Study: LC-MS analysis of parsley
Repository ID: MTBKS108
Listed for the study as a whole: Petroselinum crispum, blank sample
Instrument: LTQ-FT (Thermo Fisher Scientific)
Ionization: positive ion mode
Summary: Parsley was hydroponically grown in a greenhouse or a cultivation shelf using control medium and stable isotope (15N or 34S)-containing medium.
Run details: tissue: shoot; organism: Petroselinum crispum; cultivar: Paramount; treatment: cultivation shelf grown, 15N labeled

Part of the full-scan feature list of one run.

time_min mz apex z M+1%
11.80 187.0256 5.5e4 - -
11.80 565.1425 5.3e4 - -
11.80 705.1854 4.6e4 - -
11.82 614.3423 1.2e5 - -
11.82 1105.7791 5.2e4 - -
11.82 223.0253 3.8e4 - -
11.82 815.2924 3.8e4 - -
11.85 552.9009 9.3e4 - -
11.85 491.1866 8.3e4 - -
11.85 614.3521 3.7e4 - -
11.88 309.0582 5.2e4 - -
11.91 1071.3141 3.9e4 - -
11.94 419.1522 8.8e4 - -
11.94 1181.4059 7.6e4 1 59
11.94 1382.1450 5.3e4 - -
11.94 1105.7321 4.3e4 - -
11.97 543.1316 1.1e5 - -
11.97 149.0568 4.4e4 - -
12.00 297.1075 9.9e4 - -
12.00 389.1417 6.3e4 - -
12.00 727.2627 4.0e4 - -
12.00 394.9208 3.9e4 - -
12.00 505.1524 3.6e4 - -
12.03 149.0569 8.0e4 - -
12.03 259.1069 6.4e4 - -
12.03 961.2993 4.1e4 - -
12.05 329.1206 6.9e4 - -
12.14 183.0859 1.2e5 - -
12.14 331.1362 9.2e4 1 15
12.14 183.0853 7.1e4 - -
12.17 565.2096 7.3e4 1 28
12.20 221.0418 9.1e4 - -
12.20 221.0412 7.0e4 - -
12.22 455.1157 8.9e4 1 17
12.22 614.3027 7.2e4 - -
12.25 281.0627 4.1e4 - -
12.28 413.1050 5.0e4 - -
12.30 418.0762 4.2e4 - -
12.33 691.0987 8.9e4 - -
12.33 494.1923 3.9e4 - -
12.33 755.2215 3.7e4 - -
12.33 921.4520 3.6e4 - -
12.38 689.2705 8.2e4 1 25
12.38 502.6393 4.7e4 - -
12.38 917.2742 4.0e4 - -
12.38 1105.7729 3.5e4 - -
12.41 507.1917 9.9e4 1 15
12.41 552.9013 7.8e4 - -
12.41 691.1109 6.6e4 - -
12.41 281.0631 6.2e4 - -
12.41 866.3350 5.2e4 1 42
12.41 1157.3953 5.0e4 1 33
12.41 343.1227 5.0e4 - -
12.41 947.2853 3.9e4 1 42
12.41 394.9305 3.8e4 - -
12.41 418.0767 3.8e4 - -
12.41 639.2105 3.7e4 - -
12.43 723.1955 8.9e4 1 24
12.43 543.1194 8.7e4 1 19
12.43 649.2181 8.7e4 - -
12.43 705.1849 7.1e4 1 33
12.43 1026.3721 6.4e4 1 36
12.43 789.8190 5.6e4 - -
12.43 219.0265 4.2e4 - -
12.47 505.1759 9.5e4 1 18
12.47 441.1001 8.0e4 1 16
12.47 691.1235 7.6e4 - -
12.47 614.3452 5.9e4 - -
12.47 343.1234 5.7e4 - -
12.47 945.2685 5.2e4 - -
12.47 487.1656 4.3e4 - -
12.47 603.1527 4.2e4 - -
12.47 669.2447 4.1e4 - -
12.47 1107.3212 3.6e4 1 45
12.50 614.3338 8.7e4 - -
12.53 657.2441 1.0e5 1 25
12.53 857.2529 6.0e4 1 34
12.53 659.2599 5.5e4 1 22
12.58 353.0842 1.1e5 1 11
12.58 315.1284 5.1e4 - -
12.61 1191.4276 9.4e4 1 55
12.72 351.0686 7.7e4 1 10
12.74 693.1845 9.8e4 1 26
12.74 594.2601 4.7e4 1 15
12.78 505.2022 1.2e5 1 16
12.78 885.2482 1.1e5 - -
12.78 847.3171 3.9e4 - -
12.80 725.1911 5.7e4 - -
12.80 774.3234 4.9e4 - -
12.80 1067.3154 4.4e4 - -
12.80 1409.4327 3.9e4 - -
12.83 614.3444 4.7e4 - -
12.86 614.3302 1.2e5 - -
12.86 552.8972 1.0e5 - -
12.86 691.1179 9.8e4 - -
12.86 1117.3862 9.7e4 1 55
12.86 287.0887 8.3e4 1 28
12.86 502.6353 7.1e4 - -
12.86 789.8425 6.2e4 - -
12.86 394.9294 5.0e4 - -
